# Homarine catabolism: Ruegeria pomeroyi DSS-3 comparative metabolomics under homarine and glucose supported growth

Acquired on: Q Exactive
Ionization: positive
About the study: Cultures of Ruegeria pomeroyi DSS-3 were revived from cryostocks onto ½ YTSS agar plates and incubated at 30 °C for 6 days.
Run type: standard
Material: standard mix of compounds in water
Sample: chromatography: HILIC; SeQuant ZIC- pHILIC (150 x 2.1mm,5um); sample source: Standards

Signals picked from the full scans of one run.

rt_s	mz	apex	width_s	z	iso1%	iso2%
639	154.0443	2.6e4	13	-	-	-
639	198.1279	2.3e4	14	-	-	-
639	155.1179	2.0e4	25	-	-	-
640	399.0635	5.8e4	25	-	-	-
640	229.1183	3.4e4	21	-	-	-
640	195.1220	2.2e4	38	-	-	-
641	87.0446	2.5e4	14	-	-	-
641	128.0708	2.4e4	36	-	-	-
641	131.0469	2.0e4	12	-	-	-
641	159.1129	1.9e4	14	-	-	-
642	455.0333	2.4e4	19	-	-	-
642	232.1544	1.9e4	17	-	-	-
642	111.0394	1.7e4	9	-	-	-
643	256.1656	2.5e4	32	-	-	-
643	67.0424	2.5e4	64	-	-	-
643	103.9560	2.4e4	27	-	-	-
643	131.0562	2.1e4	6	-	-	-
643	122.5473	2.0e4	22	-	-	-
643	110.0604	1.9e4	37	-	-	-
644	152.0706	2.0e4	30	-	-	-
644	228.2321	1.9e4	7	-	-	-
644	166.0863	1.8e4	18	-	-	-
644	98.9846	1.6e4	16	-	-	-
644	185.1282	1.6e4	17	-	-	-
645	420.3319	2.1e4	22	-	-	-
645	104.1074	2.1e4	20	-	-	-
646	231.1057	3.6e4	24	-	-	-
646	148.1121	2.2e4	9	-	-	-
646	151.1311	2.2e4	11	-	-	-
646	199.1693	1.7e4	5	-	-	-
646	277.0959	1.7e4	8	-	-	-
647	399.0381	8.5e4	34	-	-	-
647	280.0921	2.3e4	10	-	-	-
647	182.0480	2.2e4	24	-	-	-
647	208.1697	1.9e4	15	-	-	-
647	154.1226	1.9e4	19	-	-	-
648	401.1418	1.0e5	28	1	22	-
648	113.1077	1.7e4	30	-	-	-
649	226.0532	2.2e4	19	-	-	-
649	244.1909	1.9e4	12	-	-	-
650	97.0653	1.7e4	6	-	-	-
651	134.0642	8.0e4	36	-	-	-
651	102.0343	3.2e4	47	-	-	-
651	74.0244	2.7e4	35	-	-	-
651	112.0397	2.5e4	22	-	-	-
651	226.1591	2.4e4	52	-	-	-
651	87.0559	1.6e5	46	-	-	-
651	149.0804	7.8e4	19	-	-	-
651	116.0345	5.5e4	35	-	-	-
651	171.0167	4.5e4	18	-	-	-
651	210.0585	2.3e4	18	-	-	-
651	126.1028	1.6e4	22	-	-	-
652	177.0247	1.1e5	24	-	-	-
652	185.0324	6.2e4	15	-	-	-
652	131.0817	6.0e4	27	-	-	-
652	152.0319	4.5e4	17	-	-	-
652	131.0472	3.4e4	18	-	-	-
652	163.0755	3.3e4	34	-	-	-
652	120.0907	2.2e4	25	-	-	-
652	82.0658	1.7e4	24	-	-	-
653	68.0502	1.6e5	18	-	-	-
653	148.0736	1.0e5	23	-	-	-
653	210.0430	8.8e4	19	-	-	-
653	191.0403	6.7e4	17	-	-	-
653	176.0295	3.9e4	13	-	-	-
653	233.0201	2.2e4	10	-	-	-
653	357.0802	2.1e4	5	-	-	-
653	286.2488	2.0e4	12	-	-	-
653	127.0617	1.9e4	27	-	-	-
653	387.1245	1.8e4	8	-	-	-
654	225.0537	9.2e4	17	-	-	-
654	151.0477	7.3e4	14	-	-	-
654	168.0324	3.8e4	11	-	-	-
654	173.0922	3.1e4	16	-	-	-
654	92.0711	2.6e4	15	-	-	-
654	85.0404	2.2e4	24	-	-	-
654	128.1071	2.1e4	17	-	-	-
654	144.1383	2.1e4	32	-	-	-
654	167.0928	1.9e4	22	-	-	-
654	92.0598	1.7e4	8	-	-	-
655	101.0714	2.4e5	37	-	-	-
655	298.0968	4.1e4	22	-	-	-
655	211.0381	3.8e4	29	-	-	-
655	410.1655	3.1e4	28	-	-	-
655	151.0866	2.4e4	13	-	-	-
655	215.0878	1.9e4	24	-	-	-
656	415.1210	7.2e4	28	1	23	-
656	95.0189	2.9e4	22	-	-	-
656	343.1535	2.8e4	20	-	-	-
656	143.1544	2.2e4	17	-	-	-
657	149.0597	2.2e4	5	-	-	-
658	185.1283	2.5e4	14	-	-	-
658	356.8803	2.4e4	28	-	-	-
658	148.1120	2.1e4	6	-	-	-
658	173.1286	2.0e4	18	-	-	-
658	157.0972	1.8e4	9	-	-	-
659	91.0588	9.6e4	21	-	-	-
659	76.0763	2.7e4	55	-	-	-
659	446.0397	1.9e4	9	-	-	-
660	336.3260	3.0e4	54	-	-	-
660	224.0141	2.9e4	18	-	-	-
660	478.8651	2.5e4	20	-	-	-
660	171.1380	2.1e4	15	-	-	-
660	84.0580	2.0e4	30	-	-	-
661	367.0601	2.0e5	19	-	-	-
661	60.0582	1.5e5	23	-	-	-
661	120.0907	1.9e4	10	-	-	-
662	347.0736	1.1e5	18	-	-	-
662	134.0709	5.1e4	4	-	-	-
662	208.1696	2.0e4	7	-	-	-
662	76.0399	1.6e4	9	-	-	-
663	138.0663	3.8e4	26	-	-	-
663	396.3948	3.7e4	17	-	-	-
663	163.0978	3.0e4	12	-	-	-
663	170.0924	3.0e4	8	-	-	-
663	113.1077	2.7e4	7	-	-	-
663	139.1230	2.3e4	6	-	-	-
663	87.0447	2.3e4	12	-	-	-
663	121.0762	2.1e4	15	-	-	-
663	166.0463	1.7e4	10	-	-	-
663	139.0973	1.7e4	9	-	-	-
663	197.0420	7.6e4	14	-	-	-
663	117.0662	4.5e4	17	-	-	-
663	167.0928	2.4e4	6	-	-	-
663	131.1183	1.7e4	10	-	-	-
664	122.0715	1.5e5	19	-	-	-
664	87.0923	1.5e5	5	-	-	-
664	162.1125	1.4e5	6	-	-	-
664	111.0920	1.2e5	5	-	-	-
664	124.0871	6.8e4	15	-	-	-
664	126.1028	5.6e4	6	-	-	-
664	85.0766	4.6e4	14	-	-	-
664	109.0764	4.4e4	7	-	-	-
664	166.1227	4.2e4	8	-	-	-
664	232.1544	3.7e4	8	-	-	-
664	128.0819	3.0e4	8	-	-	-
664	100.0510	2.8e4	7	-	-	-
664	151.1311	2.3e4	11	-	-	-
664	383.0341	2.3e4	14	-	-	-
664	143.0816	2.0e4	5	-	-	-
665	235.0999	5.0e4	17	-	-	-
665	501.0327	4.8e4	17	-	-	-
665	245.9962	1.8e4	5	-	-	-
666	445.0375	1.0e5	19	-	-	-
666	99.0445	5.5e4	12	-	-	-
666	391.9605	2.4e4	14	-	-	-
666	164.0069	2.3e4	12	-	-	-
666	112.0761	2.0e4	7	-	-	-
666	390.9868	1.9e4	6	-	-	-
666	217.1072	1.7e4	6	-	-	-
667	180.0730	8.4e4	9	-	-	-
667	346.0472	3.3e4	16	-	-	-
667	63.0641	3.3e4	62	-	-	-
667	222.1125	3.1e4	9	-	-	-
667	396.9160	3.0e4	6	-	-	-
667	347.0836	2.6e4	13	-	-	-
667	76.0764	2.3e4	6	-	-	-
667	310.0957	2.0e4	10	-	-	-
667	89.0351	1.7e4	9	-	-	-
668	158.0812	5.9e4	12	-	-	-
668	332.1468	4.0e4	6	-	-	-
668	69.0455	2.6e4	7	-	-	-
668	154.0443	2.2e4	17	-	-	-
668	360.1498	1.6e4	14	-	-	-
669	278.9030	4.8e4	6	-	-	-
669	140.0374	4.7e4	56	-	-	-
669	233.9146	2.7e4	6	-	-	-
669	193.0948	2.4e4	57	-	-	-
669	96.0561	2.2e4	12	-	-	-
670	227.0526	1.0e5	16	-	-	-
670	103.9560	2.6e4	16	-	-	-
671	309.0946	1.5e5	26	-	-	-
671	352.9092	3.1e4	16	-	-	-
671	177.0328	3.1e4	7	-	-	-
672	252.1442	5.2e4	33	-	-	-
672	176.1030	2.8e4	13	-	-	-
672	112.0621	2.8e4	22	-	-	-
672	156.1020	2.7e4	19	-	-	-
674	310.0867	7.2e4	22	-	-	-
674	306.0753	7.1e4	17	-	-	-
674	449.1271	5.5e4	11	-	-	-
675	269.0948	6.9e4	10	-	-	-
675	125.0001	5.3e4	16	-	-	-
675	298.0526	4.9e4	27	-	-	-
675	290.2688	4.3e4	6	-	-	-
675	274.2741	4.2e4	15	-	-	-
675	98.9847	4.0e4	16	-	-	-
675	91.0548	3.9e4	10	-	-	-
675	386.0683	3.2e4	20	-	-	-
676	132.4723	6.9e4	13	-	-	-
676	462.0431	6.9e4	19	-	-	-
676	150.0646	6.0e4	15	-	-	-
676	145.9856	4.9e4	57	-	-	-
676	131.9968	4.6e4	10	-	-	-
676	226.7713	4.6e4	16	-	-	-
676	250.1779	3.8e4	57	-	-	-
677	132.0485	1.1e5	10	-	-	-
677	131.6831	6.4e4	14	-	-	-
678	60.0582	2.0e5	36	-	-	-
678	414.0644	8.9e4	12	-	-	-
